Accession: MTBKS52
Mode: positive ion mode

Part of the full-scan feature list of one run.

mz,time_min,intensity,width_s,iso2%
479.122,5.53,3.4e1,3,-
727.159,5.53,1.4e1,4,-
671.193,5.55,7.4e1,3,-
514.144,5.55,3.8e1,3,-
771.192,5.55,3.6e1,5,-
128.954,5.56,5.4e1,13,-
711.186,5.56,2.7e1,4,-
891.060,5.56,1.7e1,4,-
492.134,5.56,1.8e1,5,-
433.242,5.58,7.6e1,3,-
592.203,5.58,3.2e1,3,-
613.290,5.58,2.0e1,3,-
609.248,5.59,1.4e1,3,-
158.003,5.64,3.3e1,8,-
115.968,5.64,1.5e1,8,-
111.985,5.65,1.9e1,14,-
100.509,5.67,1.5e1,22,-
130.006,5.67,1.5e1,7,-
748.252,5.67,1.9e1,3,-
419.151,5.69,2.2e1,3,-
111.979,5.69,1.8e1,5,-
141.961,5.70,4.3e1,8,-
672.208,5.73,1.9e1,3,-
773.253,5.73,6.0e1,3,-
186.954,5.74,3.2e1,16,-
158.001,5.74,3.0e1,4,-
711.191,5.74,2.2e1,4,-
772.203,5.75,6.3e1,3,-
285.166,5.76,3.4e1,5,-
112.016,5.77,2.1e1,25,-
214.157,5.78,3.1e1,2,-
493.120,5.78,3.9e1,5,-
1434.091,5.78,1.3e1,4,-
271.186,5.79,2.6e1,4,-
1008.441,5.79,1.9e1,5,-
111.981,5.79,1.7e1,5,-
330.074,5.80,4.4e1,4,-
659.156,5.82,3.8e1,3,-
984.245,5.83,2.5e1,4,-
219.103,5.84,5.0e1,3,-
